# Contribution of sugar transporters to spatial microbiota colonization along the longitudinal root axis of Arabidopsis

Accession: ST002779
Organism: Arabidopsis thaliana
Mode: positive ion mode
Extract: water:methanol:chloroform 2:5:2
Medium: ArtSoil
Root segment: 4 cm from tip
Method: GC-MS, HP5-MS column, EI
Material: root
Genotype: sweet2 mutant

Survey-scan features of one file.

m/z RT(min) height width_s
275.1 14.59 2.8e4 2
219.1 14.59 2.2e4 2
292.1 14.59 2.0e4 2
217.1 14.59 7.0e4 3
157.0 14.59 2.0e4 2
73.1 14.60 3.2e5 2
147.1 14.60 2.0e5 2
243.1 14.60 8.5e4 2
189.1 14.60 7.8e4 2
100.0 14.60 7.2e4 2
261.1 14.60 5.0e4 2
171.1 14.60 3.8e4 2
146.1 14.60 3.6e4 2
173.1 14.60 3.2e4 2
330.2 14.60 2.8e4 2
130.0 14.60 2.4e4 2
131.0 14.60 2.4e4 2
133.0 14.60 2.3e4 2
190.1 14.60 2.2e4 2
331.1 14.60 4.0e5 1
188.1 14.60 1.4e5 2
431.2 14.60 1.1e5 2
446.2 14.60 1.1e5 2
187.1 14.60 1.0e5 1
201.1 14.60 5.4e4 2
316.1 14.60 4.7e4 1
357.1 14.60 3.9e4 1
356.2 14.60 3.0e4 1
258.1 14.60 2.1e4 1
103.0 14.61 3.1e4 3
307.1 14.61 3.5e4 3
518.3 14.64 2.5e4 2
191.1 14.68 2.7e4 3
204.1 14.70 2.5e5 2
133.0 14.70 6.1e4 2
73.1 14.75 3.8e5 2
157.0 14.75 8.2e4 2
133.0 14.75 5.0e4 2
291.1 14.75 3.0e4 2
131.0 14.75 2.0e4 2
319.2 14.75 7.0e5 2
205.1 14.75 4.7e5 2
147.1 14.75 3.3e5 2
160.1 14.75 2.4e5 2
217.1 14.75 2.2e5 2
103.1 14.75 8.9e4 2
129.0 14.75 7.6e4 2
229.1 14.75 6.6e4 2
117.0 14.75 6.1e4 2
189.1 14.75 5.0e4 2
191.1 14.75 3.0e4 2
307.1 14.75 3.0e4 2
231.1 14.75 2.6e4 2
305.1 14.75 2.5e4 2
277.1 14.75 2.2e4 2
89.0 14.75 2.2e4 2
364.2 14.75 2.1e4 2
174.1 14.80 8.6e4 2
156.1 14.80 5.0e4 2
230.1 14.80 2.5e4 2
317.2 14.81 5.9e4 2
154.1 14.82 2.5e4 2
217.1 14.83 4.8e4 2
204.1 14.83 4.2e4 2
218.1 14.83 2.1e4 2
319.2 14.91 1.0e5 2
73.1 14.91 8.1e4 3
205.1 14.91 7.1e4 2
217.1 14.91 3.2e4 2
160.1 14.91 3.2e4 2
103.1 14.91 2.5e4 2
218.1 14.95 1.6e5 2
280.1 14.95 2.0e4 2
73.1 15.11 2.4e5 2
217.1 15.11 1.8e5 2
218.1 15.11 9.6e4 2
191.1 15.11 9.1e4 2
103.1 15.11 7.6e4 2
204.1 15.11 7.4e4 2
129.0 15.11 6.2e4 2
291.1 15.11 3.7e4 1
319.1 15.11 3.2e4 1
219.1 15.11 3.1e4 2
243.1 15.11 3.0e4 2
205.1 15.11 2.6e4 2
133.0 15.11 2.6e4 2
147.1 15.11 2.1e5 3
451.2 15.11 2.8e4 1
435.2 15.11 2.0e4 1
281.0 15.13 1.6e5 2
221.1 15.13 9.6e4 2
429.1 15.13 7.6e4 2
341.0 15.13 5.8e4 2
207.0 15.13 4.9e4 2
431.1 15.13 2.4e4 2
355.1 15.13 7.2e4 2
503.2 15.13 7.0e4 2
415.1 15.13 3.2e4 2
505.2 15.13 2.8e4 2
204.1 15.34 3.9e4 2
191.1 15.34 2.1e4 2
293.2 15.44 3.8e4 2
204.1 15.51 2.1e4 2
73.1 15.55 8.8e4 3
292.1 15.55 8.0e4 2
217.1 15.55 5.7e4 2
319.2 15.55 5.0e4 2
205.1 15.55 4.5e4 2
305.1 15.55 3.4e4 2
103.0 15.55 2.0e4 2
333.1 15.56 3.1e4 2
313.3 15.63 1.0e6 2
117.0 15.63 7.6e5 2
73.1 15.63 4.3e5 2
132.0 15.63 4.1e5 2
75.0 15.63 3.1e5 2
129.0 15.63 3.0e5 2
145.1 15.63 2.6e5 2
131.0 15.63 1.2e5 2
328.3 15.63 9.8e4 2
201.1 15.63 9.2e4 2
133.0 15.63 8.5e4 2
285.2 15.63 5.8e4 2
269.2 15.63 5.3e4 2
69.1 15.63 5.2e4 2
116.0 15.63 4.0e4 2
83.1 15.63 3.7e4 2
95.1 15.63 3.4e4 2
97.1 15.63 3.4e4 2
187.1 15.63 3.3e4 2
185.1 15.63 3.3e4 2
159.1 15.63 3.0e4 2
243.2 15.63 3.0e4 2
98.1 15.63 2.9e4 2
81.1 15.63 2.7e4 2
143.0 15.63 2.6e4 2
134.0 15.63 2.5e4 2
229.1 15.63 2.1e4 2
171.1 15.63 2.0e4 2
257.2 15.63 2.0e4 2
67.1 15.63 2.0e4 2
259.1 15.94 4.0e4 2
189.1 15.94 2.2e4 3
258.1 16.00 2.2e5 2
73.1 16.00 1.1e5 2
159.0 16.00 7.7e4 2
243.1 16.00 5.9e4 2
129.0 16.00 2.3e4 2
218.1 16.05 2.8e4 3
205.1 16.10 2.3e4 4
217.1 16.10 7.9e4 4
361.2 16.11 5.5e4 2
204.1 16.11 2.9e4 2
305.1 16.24 2.1e5 2
217.1 16.24 2.0e5 2
318.1 16.24 1.1e5 2
191.1 16.24 1.0e5 2
319.1 16.24 5.1e4 2
265.1 16.24 5.0e4 2
204.1 16.24 4.0e4 2
129.0 16.24 2.4e4 2
320.1 16.24 2.2e4 2
133.0 16.24 2.1e4 2
147.1 16.25 1.6e5 3
432.2 16.25 2.4e4 2
367.1 16.25 2.0e4 2
73.1 16.25 1.5e5 3
207.0 16.26 5.0e4 2
355.1 16.26 2.3e5 2
221.1 16.26 1.2e5 2
281.0 16.26 1.1e5 2
429.1 16.26 3.8e4 2
341.0 16.26 3.5e4 2
415.1 16.26 2.4e4 2
503.2 16.26 2.3e4 2
295.1 16.26 2.1e4 2
361.2 16.41 2.7e4 2
73.1 16.41 3.5e4 4
319.1 16.44 2.9e4 2
327.3 16.44 2.0e4 2
337.2 16.86 2.6e4 1
339.3 16.89 2.5e4 2
117.0 16.89 2.5e4 5
129.0 16.90 2.0e4 5
79.1 16.92 3.3e4 2
333.1 16.97 3.5e4 2
357.2 16.99 2.0e4 2
117.0 17.05 6.4e5 2
132.0 17.05 3.8e5 2
73.1 17.05 3.4e5 2
129.0 17.05 2.7e5 2
145.1 17.05 2.6e5 2
75.0 17.05 2.5e5 2
131.0 17.05 9.0e4 2
133.0 17.05 8.3e4 2
69.1 17.05 4.7e4 2
83.1 17.05 3.5e4 2
257.2 17.05 3.5e4 1
116.0 17.05 3.4e4 2
185.1 17.05 3.4e4 2
